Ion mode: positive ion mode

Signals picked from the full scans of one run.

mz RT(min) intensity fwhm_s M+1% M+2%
530.251 2.81 1.6e4 3 - -
741.947 2.81 1.6e4 3 - -
743.394 2.81 1.2e4 2 40 -
529.629 2.81 1.1e4 2 - -
741.348 2.81 1.0e4 3 44 -
529.820 2.81 9.4e3 3 - -
742.142 2.81 9.0e3 3 - -
424.712 2.81 6.4e3 2 - -
749.335 2.81 5.6e3 3 - -
439.223 2.81 4.6e3 2 59 -
749.536 2.81 4.3e3 3 - -
298.045 2.81 4.3e3 3 - -
530.540 2.81 4.0e3 3 - -
634.774 2.81 4.0e3 3 55 -
624.618 2.81 3.8e3 2 - -
799.714 2.81 3.8e3 2 133 -
464.098 2.81 3.6e3 2 - -
618.965 2.81 3.4e3 2 - -
618.627 2.82 1.5e4 2 - -
391.174 2.82 8.8e3 3 41 -
530.393 2.82 8.5e3 3 - -
602.877 2.82 8.3e3 2 - -
753.340 2.82 7.6e3 2 72 -
603.075 2.82 7.5e3 2 - -
603.274 2.82 5.9e3 2 - -
483.912 2.82 4.8e3 2 - -
749.132 2.82 4.8e3 3 - -
753.086 2.82 4.5e3 2 - -
596.898 2.82 3.2e3 2 - -
609.779 2.82 3.1e3 2 - -
753.597 2.82 6.8e3 2 - -
645.305 2.82 5.0e3 3 - -
602.670 2.82 4.9e3 2 - -
465.879 2.82 3.9e3 2 62 -
273.095 2.82 3.8e3 2 - -
596.702 2.82 3.7e3 2 - -
649.137 2.83 1.0e4 3 75 -
574.052 2.83 6.5e3 3 - -
778.557 2.83 4.3e3 3 - -
553.545 2.83 3.6e3 3 - -
779.367 2.83 3.5e3 3 - -
553.259 2.83 3.3e3 5 - -
556.407 2.83 3.2e3 3 - -
576.626 2.83 1.5e4 2 99 -
778.958 2.83 7.3e3 2 - -
459.279 2.83 7.1e3 2 - -
648.971 2.83 6.8e3 3 158 -
463.278 2.83 6.8e3 2 - -
556.689 2.83 6.6e3 3 - -
778.758 2.83 6.3e3 3 - -
556.832 2.83 6.2e3 3 - -
686.010 2.83 5.8e3 2 111 -
573.802 2.83 5.4e3 3 98 -
779.155 2.83 4.7e3 2 - -
717.661 2.83 4.5e3 3 - -
556.400 2.83 4.2e3 2 - -
553.402 2.83 3.6e3 3 - -
589.608 2.83 3.5e3 2 76 -
497.233 2.83 3.1e3 2 - -
498.945 2.84 1.6e4 2 80 -
529.333 2.84 8.6e3 2 - -
493.836 2.84 7.7e3 2 - -
747.911 2.84 7.0e3 2 83 -
534.279 2.84 5.3e3 2 69 -
619.314 2.84 5.0e3 2 47 -
511.594 2.84 4.9e3 1 - -
555.858 2.84 4.1e3 2 77 -
506.487 2.84 4.1e3 2 79 -
745.624 2.84 3.6e3 3 - -
493.276 2.84 3.4e3 2 - -
407.241 2.84 3.4e3 2 - -
682.358 2.84 3.2e3 2 71 -
740.253 2.84 1.0e4 3 77 -
538.335 2.84 9.9e3 2 - -
700.846 2.84 5.9e3 2 - -
403.525 2.84 5.2e3 2 - -
814.310 2.84 4.7e3 2 74 -
732.268 2.84 4.5e3 2 82 -
861.191 2.84 4.4e3 3 - -
298.040 2.84 4.3e3 9 - -
645.629 2.84 4.2e3 4 - -
700.590 2.84 3.9e3 2 - -
235.181 2.84 3.4e3 1 - -
376.562 2.85 1.6e4 2 66 -
703.849 2.85 1.3e4 2 66 -
717.829 2.85 1.1e4 3 - -
564.337 2.85 1.1e4 2 69 -
441.268 2.85 1.1e4 2 46 -
575.331 2.85 1.1e4 2 55 -
482.221 2.85 7.8e3 2 73 -
861.389 2.85 7.4e3 3 - -
394.949 2.85 6.3e3 2 - -
615.425 2.85 5.8e3 3 - -
526.598 2.85 4.6e3 2 - -
473.756 2.85 4.0e3 2 - -
469.571 2.85 3.8e3 1 - -
615.710 2.85 1.5e4 3 - -
615.568 2.85 1.2e4 3 - -
861.590 2.85 1.1e4 3 - -
769.910 2.85 7.4e3 2 86 -
395.198 2.85 5.6e3 2 - -
463.959 2.85 4.3e3 2 - -
861.182 2.85 4.3e3 4 78 -
423.224 2.85 3.7e3 2 - -
706.322 2.85 3.6e3 3 - -
616.287 2.85 3.3e3 3 - -
718.494 2.86 1.5e4 3 - -
615.853 2.86 1.2e4 3 - -
392.943 2.86 1.1e4 2 - -
623.818 2.86 1.0e4 3 58 -
861.787 2.86 8.4e3 3 - -
518.265 2.86 7.1e3 2 - -
861.991 2.86 6.6e3 3 - -
508.730 2.86 6.5e3 3 47 -
648.134 2.86 5.7e3 2 - -
616.139 2.86 5.4e3 3 - -
463.701 2.86 5.3e3 2 75 -
648.335 2.86 4.9e3 2 - -
493.916 2.86 4.4e3 3 - -
428.865 2.86 3.2e3 1 - -
435.197 2.86 7.7e3 2 - -
617.934 2.86 6.7e3 2 93 -
388.442 2.86 6.1e3 2 68 -
718.827 2.86 5.3e3 3 - -
536.241 2.86 5.1e3 2 50 -
388.691 2.86 4.9e3 2 - -
565.607 2.86 4.6e3 2 68 -
402.431 2.86 4.6e3 2 - -
554.596 2.86 4.5e3 2 - -
784.875 2.86 4.0e3 2 - -
518.929 2.86 3.6e3 2 - -
579.592 2.87 9.5e3 2 95 -
314.486 2.87 8.4e3 2 49 -
471.225 2.87 6.7e3 2 56 -
554.271 2.87 4.9e3 3 - -
502.618 2.87 4.7e3 2 - -
653.557 2.87 4.3e3 2 - -
603.823 2.87 4.1e3 3 84 -
457.773 2.87 4.0e3 2 - -
522.847 2.87 3.5e3 2 - -
869.373 2.87 3.2e3 2 - -
531.252 2.87 3.1e3 2 74 -
540.283 2.87 3.1e3 3 - -
643.567 2.87 1.8e4 2 113 -
622.816 2.87 1.6e4 2 102 -
749.178 2.87 8.9e3 3 - -
785.389 2.87 7.6e3 2 69 -
434.947 2.87 7.6e3 2 59 -
495.241 2.87 7.3e3 2 - -
501.604 2.87 7.2e3 3 79 -
402.686 2.87 7.0e3 2 43 -
632.301 2.87 6.2e3 2 78 -
402.939 2.87 6.1e3 2 - -
455.637 2.87 5.9e3 2 - -
857.751 2.87 5.7e3 2 120 -
469.751 2.87 5.7e3 2 - -
830.746 2.87 5.5e3 2 - -
653.305 2.87 5.4e3 2 - -
490.287 2.87 5.3e3 2 - -
642.149 2.87 5.1e3 3 - -
273.955 2.87 5.1e3 4 - -
536.910 2.87 5.1e3 2 50 -
474.909 2.87 4.8e3 2 - -
428.674 2.87 4.8e3 2 - -
834.374 2.87 4.7e3 1 - -
469.501 2.87 4.7e3 2 73 -
457.523 2.87 4.5e3 2 47 -
856.357 2.87 4.1e3 2 - -
360.191 2.87 4.0e3 2 64 -
749.672 2.87 3.7e3 3 - -
636.331 2.87 3.5e3 2 - -
653.052 2.87 3.1e3 2 - -
685.268 2.87 3.1e3 1 - -
768.849 2.88 1.6e4 2 82 -
748.888 2.88 1.4e4 2 88 -
393.954 2.88 8.6e3 2 - -
525.554 2.88 8.6e3 2 77 -
648.503 2.88 8.0e3 2 - -
749.168 2.88 7.7e3 4 70 -
623.565 2.88 7.7e3 2 - -
279.092 2.88 7.6e3 22 - -
749.004 2.88 6.6e3 3 82 -
642.295 2.88 6.0e3 3 - -
167.548 2.88 5.5e3 317 - -
632.553 2.88 5.1e3 2 - -
648.105 2.88 5.1e3 2 - -
830.079 2.88 5.1e3 2 - -
717.340 2.88 4.9e3 3 - -
384.686 2.88 4.6e3 2 - -
642.575 2.88 4.0e3 3 - -
717.544 2.88 3.9e3 4 - -
500.599 2.88 3.9e3 2 - -
394.419 2.88 3.7e3 2 - -
898.805 2.88 3.5e3 4 - -
335.876 2.88 3.5e3 2 65 -
717.144 2.88 3.4e3 3 - -
512.247 2.89 1.0e4 2 80 -
585.288 2.89 7.5e3 2 - -
634.819 2.89 5.9e3 2 71 -
468.429 2.89 5.6e3 3 - -
585.034 2.89 5.2e3 2 90 -
384.438 2.89 5.1e3 2 39 -
468.632 2.89 4.9e3 2 - -
562.623 2.89 4.5e3 3 64 -
597.958 2.89 4.5e3 4 83 -
516.699 2.89 4.5e3 2 - -
468.227 2.89 4.2e3 2 - -
513.241 2.89 3.4e3 3 - -
497.729 2.89 3.7e3 2 59 -
346.508 2.90 5.1e3 2 - -
742.871 2.90 4.4e3 2 79 -
672.154 2.90 3.4e3 2 - -
501.293 2.90 3.2e3 2 - -
503.888 2.90 6.2e3 3 - -
706.877 2.90 6.0e3 2 - -
504.091 2.90 4.6e3 3 - -
503.692 2.90 4.3e3 3 - -
706.626 2.90 4.2e3 2 126 -
671.957 2.90 3.5e3 2 - -
629.607 2.90 3.4e3 3 - -
565.699 2.90 3.3e3 2 - -
445.259 2.91 5.6e3 3 - -
445.007 2.91 5.0e3 2 - -
438.584 2.91 4.6e3 2 71 -
672.350 2.91 3.8e3 3 - -
733.325 2.91 3.5e3 2 41 -
697.830 2.91 3.4e3 2 - -
272.933 2.91 8.1e3 33 - -
295.160 2.91 5.5e3 2 - -
626.830 2.91 4.6e3 2 - -
503.304 2.91 4.6e3 3 - -
627.322 2.91 3.9e3 3 - -
334.221 2.91 3.4e3 2 - -
504.294 2.91 3.3e3 3 - -
845.502 2.91 3.2e3 2 - -
329.856 2.92 1.4e4 2 51 -
380.224 2.92 5.1e3 2 - -
442.229 2.92 4.7e3 2 44 -
583.795 2.92 4.0e3 3 - -
494.276 2.92 1.6e4 2 52 -
308.126 2.92 1.1e4 2 29 -
697.990 2.92 3.6e3 4 - -
342.502 2.92 3.4e3 2 - -
704.692 2.92 3.3e3 2 95 -
480.749 2.93 1.2e4 3 - -
480.497 2.93 1.1e4 3 58 -
603.994 2.93 7.5e3 2 - -
640.326 2.93 6.5e3 3 98 -
573.639 2.93 5.6e3 2 102 -
481.251 2.93 3.3e3 2 - -
634.998 2.93 3.2e3 2 104 -
384.798 2.93 3.1e3 2 - -
471.760 2.93 1.8e4 2 - -
604.320 2.93 1.2e4 2 78 -
505.264 2.93 5.9e3 2 - -
738.369 2.93 5.3e3 2 81 -
389.199 2.93 4.9e3 2 69 -
304.210 2.93 4.9e3 2 - -
471.903 2.94 1.7e4 2 83 -
528.790 2.94 1.2e4 2 61 -
707.347 2.94 9.6e3 2 84 -
484.552 2.94 6.4e3 2 80 -
705.899 2.94 6.3e3 3 - -
706.391 2.94 4.5e3 2 - -
370.671 2.94 3.6e3 2 51 -
708.346 2.94 3.5e3 3 - -
698.155 2.94 3.2e3 3 - -
475.228 2.94 1.7e4 2 - -
474.977 2.94 1.7e4 2 66 -
632.962 2.94 1.1e4 2 112 -
495.217 2.94 9.4e3 2 83 -
475.728 2.94 4.4e3 2 - -
363.666 2.94 4.0e3 2 - -
310.171 2.94 3.4e3 2 - -
256.954 2.94 3.2e3 16 - -
441.267 2.95 1.8e4 2 42 -
412.885 2.95 1.4e4 2 67 -
621.836 2.95 1.2e4 2 65 -
618.827 2.95 1.1e4 2 63 -
579.919 2.95 1.0e4 3 93 -
371.667 2.95 9.4e3 2 46 -
661.319 2.95 7.8e3 2 54 -
371.917 2.95 7.6e3 2 23 -
520.737 2.95 6.5e3 2 - -
435.190 2.95 6.3e3 2 52 -
539.267 2.95 6.3e3 2 - -
629.818 2.95 6.0e3 2 66 -
435.443 2.95 5.8e3 2 - -
693.644 2.95 5.4e3 2 117 -
231.904 2.95 5.3e3 3 - -
236.999 2.95 5.3e3 23 - -
309.921 2.95 4.8e3 2 - -
709.842 2.95 4.5e3 2 70 -
534.313 2.95 4.1e3 2 - -
602.732 2.95 3.6e3 2 - -
653.335 2.95 3.5e3 2 70 -
643.331 2.95 3.4e3 2 - -
343.877 2.95 3.2e3 2 - -
444.679 2.95 3.1e3 2 - -
648.329 2.95 9.0e3 3 94 -
520.486 2.95 5.5e3 2 90 -
434.220 2.95 4.7e3 3 - -
433.970 2.95 4.6e3 3 62 -
602.529 2.95 4.3e3 2 - -
503.763 2.95 3.9e3 2 - -
650.335 2.95 3.4e3 2 68 -
448.207 2.95 3.4e3 2 - -
537.802 2.96 5.9e3 2 66 -
571.335 2.96 4.4e3 3 - -
743.336 2.96 3.3e3 3 89 -
809.327 2.96 3.1e3 2 - -
803.322 2.96 3.1e3 2 114 -
567.254 2.96 3.1e3 2 62 -
685.358 2.96 4.1e3 3 73 -
236.070 2.96 3.1e3 3 - -
322.720 2.97 5.1e3 2 35 -
474.326 2.97 3.3e3 2 - -
569.314 2.97 1.6e4 2 - -
616.706 2.97 1.2e4 2 - -
609.718 2.97 9.8e3 2 - -
770.634 2.97 9.3e3 2 61 -
770.884 2.97 9.1e3 2 - -
616.509 2.97 7.8e3 2 - -
617.109 2.97 6.6e3 2 - -
606.846 2.97 4.6e3 2 - -
514.260 2.97 3.4e3 2 - -
616.909 2.98 9.7e3 2 - -
515.942 2.98 5.0e3 2 72 -
514.091 2.98 4.6e3 2 53 -
707.126 2.98 4.4e3 2 - -
613.313 2.98 4.4e3 3 - -
147.035 2.98 3.7e3 15 - -
618.336 2.98 3.4e3 2 - -
628.082 2.98 1.8e4 2 90 -
837.105 2.98 8.9e3 2 129 -
628.838 2.98 8.8e3 2 - -
510.460 2.98 5.9e3 2 - -
638.074 2.98 5.6e3 2 - -
276.126 2.98 5.5e3 2 - -
510.660 2.98 4.9e3 2 - -
510.256 2.98 4.6e3 1 - -
441.293 2.98 4.4e3 1 - -
618.086 2.98 3.8e3 2 - -
706.871 2.98 3.6e3 1 114 -
638.328 2.98 3.4e3 2 - -
543.349 2.98 3.1e3 2 - -
468.967 2.99 1.4e4 2 - -
624.955 2.99 8.7e3 2 - -
652.689 2.99 8.7e3 2 111 -
641.635 2.99 6.4e3 2 - -
917.448 2.99 6.4e3 2 110 -
375.375 2.99 4.4e3 2 - -
578.285 2.99 3.7e3 3 67 -
623.092 2.99 3.5e3 2 - -
642.311 2.99 3.4e3 2 - -
478.454 2.99 3.2e3 2 - -
468.714 3.00 1.5e4 2 63 -
437.252 3.00 6.3e3 2 - -
725.137 3.00 4.1e3 4 - -
575.304 3.00 3.6e3 3 65 -
375.172 3.00 3.3e3 3 - -
553.295 3.00 1.7e4 1 54 -
725.342 3.00 6.3e3 3 - -
680.359 3.00 4.2e3 2 77 -
436.755 3.00 4.2e3 2 - -
438.235 3.00 3.7e3 3 - -
741.608 3.00 3.4e3 2 - -
154.004 3.00 3.3e3 129 - -
273.951 3.01 5.5e3 3 - -
828.980 3.01 4.9e3 2 - -
829.229 3.01 3.9e3 2 - -
365.149 3.01 3.6e3 2 - -
596.801 3.01 1.7e4 1 25 -
809.436 3.01 1.5e4 2 75 -
552.606 3.01 1.1e4 2 84 -
766.395 3.01 9.8e3 2 - -
511.606 3.01 9.2e3 2 - -
239.966 3.01 6.9e3 3 - -
414.707 3.01 5.4e3 2 41 -
511.935 3.01 4.2e3 2 - -
393.191 3.01 3.3e3 2 - -
785.370 3.01 3.2e3 3 68 -
198.939 3.02 1.8e4 1 - -
318.878 3.02 1.3e4 2 - -
188.919 3.02 1.1e4 2 - -
231.910 3.02 9.8e3 4 - -
151.034 3.02 9.4e3 119 - -
280.095 3.02 5.7e3 1 - -
216.951 3.02 4.8e3 2 - -
482.216 3.02 6.6e3 2 72 -
298.040 3.02 4.5e3 2 - -
709.993 3.02 4.2e3 2 67 -
361.914 3.02 3.6e3 2 - -
508.266 3.02 3.6e3 2 - -
543.800 3.03 1.1e4 2 61 -
472.768 3.03 7.4e3 2 65 -
649.911 3.03 7.2e3 2 - -
692.638 3.03 7.1e3 2 - -
955.389 3.03 7.0e3 3 91 -
821.930 3.03 5.9e3 2 - -
